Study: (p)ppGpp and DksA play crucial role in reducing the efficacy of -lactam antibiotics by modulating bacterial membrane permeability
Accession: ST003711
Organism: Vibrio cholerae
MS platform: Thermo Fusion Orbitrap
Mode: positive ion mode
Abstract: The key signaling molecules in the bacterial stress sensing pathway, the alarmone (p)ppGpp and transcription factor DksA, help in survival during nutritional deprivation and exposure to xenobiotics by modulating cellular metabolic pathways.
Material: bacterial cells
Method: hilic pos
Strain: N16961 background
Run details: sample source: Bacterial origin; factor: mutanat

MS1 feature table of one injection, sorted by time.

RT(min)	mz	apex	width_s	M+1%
16.11	195.123	1.1e4	11	-
16.11	98.919	5.4e3	243	-
16.13	684.203	5.8e3	73	-
16.16	289.141	5.7e3	140	-
16.19	86.097	5.8e3	59	-
16.22	268.831	9.3e3	184	-
16.22	252.863	5.5e3	11	-
16.28	191.128	5.2e3	46	-
16.34	466.149	5.7e3	57	-
16.40	94.930	5.5e4	115	-
16.40	195.123	1.3e4	12	-
16.43	98.060	5.1e3	34	-
16.46	263.249	8.3e3	32	-
16.46	538.163	5.9e3	78	-
16.49	158.997	1.1e4	245	-
16.49	360.717	5.1e3	85	-
16.52	253.216	6.9e3	92	-
16.52	252.919	5.9e3	170	-
16.52	171.102	5.7e3	268	-
16.55	71.086	1.6e4	763	-
16.55	143.082	5.2e3	90	-
16.58	89.060	1.2e4	609	-
16.58	248.186	6.2e3	28	-
16.58	183.138	5.8e3	144	-
16.58	406.744	5.1e3	19	-
16.61	195.123	1.0e4	14	-
16.61	170.118	5.1e3	130	-
16.64	200.023	7.7e4	523	-
16.67	125.043	5.1e3	46	-
16.67	372.319	5.1e3	126	-
16.73	429.089	8.6e3	73	-
16.75	197.154	8.7e3	199	-
16.75	174.113	5.9e3	50	-
16.75	190.107	5.9e3	89	-
16.78	162.076	5.6e3	14	-
16.81	215.164	9.5e3	195	-
16.84	176.023	1.2e4	245	-
16.84	134.081	6.8e3	232	-
16.87	278.952	1.4e4	440	-
16.87	234.134	9.5e3	236	-
16.87	132.066	8.4e3	339	-
16.90	420.319	3.4e4	731	-
16.90	116.017	1.3e4	383	-
16.90	450.721	5.5e3	55	-
16.96	483.076	1.7e4	300	-
16.96	263.249	9.6e3	76	-
16.96	562.627	5.1e3	60	-
16.99	184.045	2.5e4	317	-
16.99	326.851	6.8e3	270	-
16.99	408.626	6.5e3	87	-
16.99	101.071	5.2e3	44	-
17.02	195.088	5.9e3	220	-
17.02	345.087	5.7e3	201	-
17.05	79.021	3.4e4	207	-
17.05	183.061	1.1e4	452	-
17.05	368.862	6.2e3	200	-
17.08	141.164	2.2e4	736	-
17.08	114.066	6.3e3	23	-
17.11	118.069	8.2e3	220	-
17.11	262.978	6.4e3	183	-
17.17	195.123	1.0e4	20	-
17.20	185.117	6.1e3	195	-
17.26	460.626	5.0e3	28	-
17.29	128.107	5.4e3	23	-
17.32	201.026	7.0e3	312	-
17.32	202.056	6.8e3	202	-
17.32	320.840	5.3e3	76	-
17.35	218.034	1.4e4	252	-
17.35	269.248	6.2e3	497	-
17.35	115.088	5.9e3	390	-
17.40	276.253	7.7e3	30	-
17.40	211.169	6.1e3	202	-
17.43	98.975	1.4e4	385	-
17.43	195.123	8.6e3	11	-
17.43	141.066	5.6e3	119	-
17.46	158.013	5.3e4	523	-
17.46	99.117	1.0e4	609	-
17.46	109.101	7.2e3	35	-
17.46	113.060	6.0e3	270	-
17.46	87.044	5.9e3	190	-
17.46	107.086	5.5e3	39	-
17.46	143.082	5.3e3	140	-
17.49	257.248	9.7e3	153	-
17.49	127.112	6.7e3	177	-
17.52	123.055	3.5e4	467	-
17.52	278.956	7.9e3	80	-
17.52	331.284	7.3e3	183	-
17.58	195.123	9.0e3	11	-
17.58	386.694	6.0e3	146	-
17.61	169.122	8.2e3	192	-
17.64	229.143	5.1e3	151	-
17.67	180.159	1.1e4	616	-
17.67	204.226	5.4e3	133	-
17.70	129.091	5.6e3	82	-
17.73	111.117	1.9e4	294	-
17.73	195.123	1.1e4	7	-
17.73	141.091	7.9e3	185	-
17.76	207.174	7.6e3	243	-
17.76	167.107	7.2e3	346	-
17.76	225.185	5.1e3	43	-
